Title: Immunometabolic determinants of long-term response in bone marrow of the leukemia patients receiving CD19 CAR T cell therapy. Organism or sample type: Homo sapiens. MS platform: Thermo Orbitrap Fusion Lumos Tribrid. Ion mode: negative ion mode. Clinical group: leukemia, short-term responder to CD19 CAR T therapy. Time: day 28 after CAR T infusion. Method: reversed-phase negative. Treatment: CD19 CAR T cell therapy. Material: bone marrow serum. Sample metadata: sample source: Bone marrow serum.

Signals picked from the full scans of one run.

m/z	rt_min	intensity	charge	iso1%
254.9945	7.36	5.6e5	1	10
316.9651	7.36	2.7e5	-	-
269.1506	7.36	2.7e5	-	-
194.0458	7.38	2.1e5	-	-
703.2094	7.40	2.1e5	2	56
207.0121	7.40	2.7e5	-	-
290.0882	7.41	2.0e5	-	-
448.1617	7.41	1.9e5	-	-
225.0769	7.42	3.8e5	-	-
227.0926	7.43	4.6e5	-	-
168.9894	7.43	3.8e5	-	-
255.1139	7.45	1.3e6	1	16
313.1195	7.46	3.0e5	-	-
427.1612	7.46	2.1e5	-	-
453.1770	7.48	4.5e5	-	-
151.0764	7.48	3.3e5	-	-
445.2082	7.48	2.4e5	-	-
339.1085	7.49	1.3e6	1	19
283.1185	7.49	4.6e5	-	-
243.1238	7.49	3.2e5	-	-
637.0850	7.50	4.0e5	1	28
431.2290	7.50	2.9e5	-	-
375.1197	7.51	9.2e5	1	20
214.1448	7.51	4.1e5	-	-
539.2499	7.51	3.3e5	-	-
509.2392	7.52	2.5e5	1	38
283.0281	7.53	3.7e5	-	-
329.1906	7.54	4.3e5	-	-
583.3126	7.54	2.3e5	-	-
523.2185	7.54	2.3e5	-	-
137.0244	7.55	4.6e5	-	-
507.2083	7.55	3.8e5	-	-
199.0976	7.55	3.3e5	-	-
640.3344	7.55	2.2e5	1	38
387.2024	7.55	1.9e5	-	-
385.1690	7.56	2.6e5	1	20
273.0437	7.58	3.8e5	-	-
629.1187	7.59	7.3e5	1	31
138.0197	7.59	3.9e5	-	-
530.1645	7.59	2.3e5	-	-
162.9988	7.60	3.4e5	-	-
333.0073	7.60	3.3e5	-	-
399.1175	7.60	3.1e5	-	-
269.1295	7.60	2.4e5	-	-
142.9926	7.60	2.4e5	-	-
255.1139	7.61	7.6e5	-	-
313.1196	7.61	7.3e5	1	17
525.2341	7.61	2.4e5	-	-
257.1394	7.63	3.1e5	-	-
433.2082	7.64	4.9e5	1	28
283.0281	7.64	2.7e5	-	-
226.9949	7.65	6.9e5	-	-
206.9885	7.65	4.6e5	-	-
582.3285	7.66	4.2e5	-	-
568.2950	7.66	2.2e5	-	-
494.1935	7.67	1.1e6	1	31
768.3813	7.67	2.4e5	-	-
196.9844	7.67	2.2e5	-	-
171.1027	7.67	2.1e5	-	-
239.0925	7.69	3.7e5	-	-
511.2548	7.70	4.0e5	-	-
223.0954	7.70	2.8e5	-	-
229.8743	7.70	2.0e5	-	-
622.3239	7.70	1.2e6	1	38
199.0976	7.70	2.5e5	-	-
219.8455	7.70	2.1e5	-	-
193.0094	7.73	2.2e5	-	-
242.9435	7.73	2.1e5	-	-
211.0000	7.73	5.5e5	-	-
173.0031	7.73	2.1e5	-	-
213.1132	7.75	8.6e5	-	-
159.1027	7.75	3.7e5	-	-
143.0714	7.75	2.6e5	-	-
474.1771	7.75	2.2e5	-	-
387.1660	7.75	2.1e5	-	-
331.1300	7.76	5.6e5	-	-
350.0128	7.76	4.3e5	-	-
304.0074	7.76	2.0e5	-	-
494.1935	7.77	6.3e5	-	-
640.3344	7.77	3.4e5	-	-
255.0261	7.78	3.8e5	-	-
271.0209	7.78	2.8e5	-	-
624.3395	7.79	1.3e6	1	31
241.0105	7.79	8.1e5	-	-
613.3598	7.79	5.3e5	-	-
407.2078	7.79	2.9e5	-	-
629.3549	7.81	6.0e5	-	-
511.2548	7.81	2.6e5	-	-
215.0019	7.82	7.3e5	-	-
549.1955	7.83	4.8e5	-	-
474.1771	7.83	4.1e5	-	-
228.1605	7.87	9.3e5	-	-
464.3018	7.87	7.3e5	1	27
624.3395	7.87	9.8e5	1	36
389.0911	7.87	3.5e5	-	-
297.1246	7.90	6.2e5	-	-
535.1822	7.90	5.5e5	-	-
285.1244	7.90	4.0e5	-	-
452.3022	7.90	2.7e5	-	-
259.1550	7.90	2.5e5	-	-
523.2185	7.91	8.4e5	1	29
505.2656	7.91	6.6e5	1	28
672.3067	7.91	3.6e5	1	40
204.0666	7.91	2.5e5	-	-
232.9948	7.92	2.0e5	-	-
119.0502	7.93	4.8e5	-	-
225.1133	7.93	3.7e5	-	-
229.0176	7.93	3.4e5	-	-
511.2549	7.93	2.9e5	-	-
615.2466	7.93	2.7e5	-	-
521.2029	7.94	1.1e6	1	31
467.1925	7.95	3.2e5	-	-
155.0714	7.95	2.4e5	-	-
476.1830	7.95	2.1e5	-	-
415.1978	7.96	1.2e6	1	21
261.1526	7.96	2.4e5	-	-
200.1292	7.97	4.0e5	-	-
622.3241	7.97	3.4e5	-	-
211.0975	7.98	8.6e5	-	-
231.0064	7.98	4.1e5	-	-
605.2952	7.98	3.0e5	-	-
167.1078	7.98	2.3e5	-	-
505.2082	8.00	3.0e5	-	-
228.9906	8.01	1.2e6	-	-
297.1245	8.01	7.3e5	-	-
275.0900	8.01	4.0e5	-	-
285.1244	8.01	3.5e5	-	-
259.0010	8.02	1.3e6	-	-
176.9978	8.02	5.2e5	-	-
208.9843	8.02	4.4e5	-	-
225.0769	8.02	4.2e5	-	-
507.2236	8.02	3.1e5	-	-
221.0042	8.02	2.6e5	-	-
227.0020	8.02	2.4e5	-	-
345.0378	8.02	2.0e5	-	-
509.2389	8.02	2.0e5	-	-
387.1846	8.03	6.7e5	1	20
242.9969	8.04	3.5e5	-	-
422.1363	8.04	2.5e5	-	-
413.1643	8.04	3.7e5	-	-
345.2283	8.04	3.3e5	-	-
511.2186	8.04	2.6e5	-	-
204.0665	8.04	2.6e5	-	-
215.1288	8.05	1.3e6	1	13
553.2292	8.05	2.5e5	-	-
217.0176	8.07	4.3e5	-	-
481.2081	8.08	3.0e5	1	27
775.6796	8.09	8.2e5	-	-
407.2806	8.09	4.6e5	-	-
563.2862	8.09	2.0e5	-	-
675.3240	8.09	1.9e5	-	-
464.3019	8.10	2.9e5	-	-
223.0976	8.11	6.9e5	-	-
523.2185	8.12	1.2e6	1	29
159.1027	8.13	4.0e5	-	-
417.2134	8.13	2.4e5	-	-
227.1289	8.15	8.0e5	-	-
422.1364	8.16	3.1e5	-	-
349.0023	8.16	2.8e5	-	-
587.2840	8.16	2.6e5	-	-
583.3127	8.18	6.8e5	-	-
495.2601	8.18	3.5e5	-	-
429.2133	8.18	2.8e5	-	-
681.3472	8.19	3.2e5	-	-
343.0857	8.19	3.0e5	-	-
205.0093	8.20	4.5e5	-	-
323.0725	8.20	3.2e5	-	-
132.9907	8.20	1.9e5	-	-
493.2444	8.21	3.0e5	-	-
225.1497	8.22	7.6e5	-	-
383.1533	8.22	3.4e5	-	-
247.0197	8.22	2.0e5	-	-
201.0227	8.23	5.7e5	-	-
239.1289	8.23	2.5e5	-	-
641.3549	8.24	5.5e5	-	-
589.2998	8.24	4.6e5	-	-
610.3607	8.24	2.5e5	-	-
627.3755	8.26	8.4e5	-	-
145.0082	8.26	2.3e5	-	-
209.0036	8.27	5.1e5	-	-
267.1237	8.27	4.3e5	-	-
180.9895	8.28	7.6e5	-	-
224.0619	8.28	6.3e5	-	-
663.2316	8.28	6.2e5	1	41
646.3215	8.28	5.3e5	-	-
431.2292	8.28	3.6e5	-	-
191.0131	8.28	2.0e5	-	-
146.9875	8.29	3.7e5	-	-
190.9935	8.29	3.0e5	-	-
274.9952	8.30	8.0e5	-	-
459.1414	8.30	4.6e5	-	-
303.0269	8.30	3.4e5	-	-
185.0031	8.30	3.1e5	-	-
423.1203	8.30	2.7e5	-	-
507.2236	8.30	2.5e5	-	-
294.9830	8.30	2.1e5	-	-
195.0072	8.30	1.9e5	-	-
223.0000	8.31	1.1e6	-	-
407.2807	8.31	2.7e5	-	-
641.3553	8.32	1.1e6	1	35
548.2325	8.32	6.5e5	-	-
657.3142	8.32	3.4e5	-	-
584.2819	8.32	2.5e5	-	-
581.2412	8.33	1.3e6	1	30
551.2503	8.33	2.3e5	-	-
327.0988	8.34	8.0e5	-	-
526.2482	8.34	3.8e5	1	48
233.0041	8.34	3.2e5	-	-
497.2759	8.35	5.7e5	-	-
174.9988	8.35	5.6e5	-	-
384.0150	8.36	1.3e6	-	-
760.4409	8.36	1.2e6	1	37
329.0620	8.36	1.1e6	-	-
339.0176	8.36	9.9e5	-	-
323.0451	8.36	8.5e5	-	-
321.0175	8.36	8.2e5	-	-
509.2393	8.36	7.6e5	1	17
250.9948	8.36	6.5e5	-	-
297.0512	8.36	6.0e5	-	-
217.0846	8.36	5.4e5	-	-
253.0102	8.36	4.4e5	-	-
116.9957	8.36	4.3e5	-	-
207.0052	8.36	4.2e5	-	-
397.0498	8.36	2.9e5	-	-
192.9894	8.37	1.2e6	-	-
363.0272	8.37	4.9e5	-	-
287.0324	8.37	4.8e5	-	-
395.0336	8.37	4.1e5	-	-
283.0198	8.37	3.8e5	-	-
528.2637	8.37	3.7e5	-	-
164.9969	8.37	3.5e5	-	-
179.0126	8.37	2.1e5	-	-
493.2446	8.37	2.1e5	-	-
409.0507	8.37	2.0e5	-	-
567.3181	8.38	5.8e5	-	-
443.1562	8.39	7.4e5	-	-
570.1723	8.39	5.2e5	-	-
561.2319	8.40	5.8e5	1	39
695.3630	8.40	2.0e5	-	-
413.1643	8.40	2.0e5	-	-
417.2133	8.41	7.4e5	-	-
212.9972	8.41	4.0e5	-	-
465.2496	8.41	3.7e5	-	-
234.9835	8.41	2.2e5	-	-
551.2499	8.42	1.2e6	-	-
218.9884	8.42	1.2e6	-	-
238.9949	8.42	1.1e6	-	-
387.1846	8.42	8.2e5	1	20
260.9974	8.42	7.8e5	-	-
301.0482	8.42	2.3e5	-	-
357.1013	8.42	2.2e5	-	-
377.0440	8.42	2.0e5	-	-
553.0331	8.42	2.0e5	-	-
609.3138	8.43	1.0e6	1	30
219.8454	8.43	2.0e5	-	-
251.1288	8.44	7.9e5	-	-
455.2290	8.44	6.8e5	-	-
130.9925	8.45	4.4e5	-	-
194.9880	8.45	4.4e5	-	-
553.2654	8.45	4.2e5	-	-
200.9979	8.45	2.4e5	-	-
268.9853	8.47	7.0e5	-	-
443.1562	8.47	6.1e5	-	-
255.0063	8.47	5.8e5	-	-
265.0103	8.47	5.7e5	-	-
229.0176	8.47	3.8e5	-	-
197.0031	8.48	6.1e5	-	-
489.2707	8.48	5.3e5	-	-
301.1195	8.49	1.4e6	-	-
215.0512	8.49	1.2e6	-	-
599.2516	8.49	9.9e5	-	-
157.0870	8.49	7.5e5	-	-
148.0530	8.49	3.4e5	-	-
169.0082	8.49	3.1e5	-	-
327.2178	8.49	2.6e5	-	-
273.0166	8.50	1.1e6	-	-
287.2227	8.50	3.0e5	-	-
257.8192	8.50	2.2e5	-	-
523.2184	8.50	2.2e5	-	-
603.2230	8.51	8.1e5	-	-
202.9937	8.51	7.4e5	-	-
537.2510	8.51	4.8e5	-	-
299.1865	8.51	4.7e5	-	-
284.9802	8.51	3.6e5	-	-
198.9824	8.51	3.1e5	-	-
211.0187	8.51	2.6e5	-	-
267.0260	8.51	2.0e5	-	-
186.9988	8.52	8.6e5	-	-
509.2755	8.52	6.1e5	-	-
631.2416	8.53	4.1e5	-	-
260.9794	8.53	3.0e5	-	-
448.3073	8.54	7.3e5	-	-
253.1445	8.54	2.8e5	-	-
303.0074	8.55	8.4e5	-	-
278.9877	8.56	1.3e6	-	-
220.9843	8.57	1.1e6	-	-
306.9829	8.57	2.7e5	-	-
276.9914	8.58	1.3e6	-	-
305.0231	8.58	1.1e6	-	-
507.3286	8.58	5.6e5	-	-
285.0164	8.58	5.0e5	-	-
248.9792	8.58	4.7e5	-	-
154.9926	8.58	4.3e5	-	-
608.3188	8.58	4.3e5	-	-
329.2335	8.58	3.7e5	-	-
173.9262	8.58	2.0e5	-	-
251.0925	8.58	8.0e5	-	-
269.0218	8.58	4.4e5	-	-
422.1363	8.58	2.2e5	-	-
229.0094	8.60	9.6e5	-	-
335.0334	8.60	4.1e5	-	-
634.3343	8.60	3.9e5	-	-
227.1289	8.60	2.8e5	-	-
289.0284	8.60	2.7e5	-	-
214.9937	8.61	1.1e6	-	-
292.9863	8.61	5.9e5	-	-
550.2452	8.61	4.7e5	1	43
162.9988	8.61	3.4e5	-	-
315.1815	8.61	2.7e5	-	-
237.0157	8.61	2.5e5	-	-
217.0093	8.61	2.5e5	-	-
625.3600	8.62	7.7e5	-	-
262.9946	8.63	7.7e5	-	-
489.2706	8.63	4.5e5	-	-
315.0273	8.63	4.3e5	-	-
249.0157	8.63	3.9e5	-	-
427.0406	8.63	3.6e5	-	-
459.1414	8.63	2.8e5	-	-
279.0258	8.63	1.9e5	-	-
663.2316	8.64	6.2e5	-	-
337.1422	8.64	5.7e5	-	-
608.3450	8.65	8.3e5	-	-
530.3021	8.65	3.6e5	-	-
272.9969	8.66	8.3e5	-	-
496.3046	8.66	7.2e5	-	-
597.2360	8.66	6.7e5	-	-
180.1030	8.66	6.1e5	-	-
319.0388	8.66	5.7e5	-	-
166.9927	8.66	3.0e5	-	-
213.0145	8.66	2.0e5	-	-
257.8192	8.66	2.0e5	-	-
283.0009	8.66	1.2e6	-	-
285.2070	8.66	7.7e5	-	-
595.2895	8.66	6.5e5	-	-
611.3804	8.66	4.9e5	-	-
275.0130	8.66	3.2e5	-	-
653.2238	8.67	9.0e5	-	-
313.1197	8.67	8.1e5	-	-
527.1902	8.67	7.1e5	-	-
507.2598	8.67	5.9e5	-	-
317.0231	8.67	4.8e5	-	-
525.0393	8.67	2.1e5	-	-
519.3176	8.67	2.1e5	-	-
185.1183	8.68	5.8e5	-	-
523.2186	8.69	4.5e5	-	-
277.0098	8.69	4.4e5	-	-
265.1437	8.69	4.2e5	-	-
369.1739	8.69	4.0e5	-	-
477.0010	8.69	2.2e5	-	-
236.9793	8.70	9.5e5	-	-
329.0040	8.70	9.4e5	-	-
258.9811	8.71	1.3e6	-	-
593.3348	8.71	4.0e5	-	-
347.0333	8.71	3.8e5	-	-
361.0103	8.72	1.1e6	-	-
663.2317	8.72	6.8e5	1	38
620.3445	8.72	5.8e5	-	-
589.3032	8.72	5.6e5	-	-
295.1317	8.72	3.8e5	-	-
233.0207	8.72	2.3e5	-	-
299.0326	8.72	2.1e5	-	-
333.0177	8.73	8.3e5	-	-
257.0038	8.73	4.3e5	-	-
591.3192	8.73	4.2e5	-	-
357.0368	8.73	2.1e5	-	-
235.0001	8.74	5.1e5	-	-
265.1081	8.74	3.5e5	-	-
367.0395	8.74	3.0e5	-	-
245.0030	8.75	6.5e5	-	-
255.1602	8.75	6.2e5	-	-
294.9825	8.75	5.5e5	-	-
281.0220	8.75	2.7e5	-	-
549.0201	8.75	2.2e5	-	-
230.9874	8.76	7.3e5	-	-
224.9960	8.76	6.9e5	-	-
288.9915	8.76	5.9e5	-	-
133.0659	8.76	4.3e5	-	-
198.9989	8.76	3.5e5	-	-
301.0286	8.76	2.9e5	-	-
140.9959	8.76	2.1e5	-	-
316.9866	8.77	7.0e5	-	-
647.2366	8.77	6.6e5	-	-
227.0123	8.77	2.5e5	-	-
320.9980	8.79	1.3e6	-	-
318.9825	8.79	8.1e5	-	-
287.0125	8.79	7.8e5	-	-
297.0168	8.79	4.1e5	-	-
300.9919	8.80	1.2e6	-	-
447.1347	8.80	8.8e5	1	24
280.9851	8.80	7.8e5	-	-
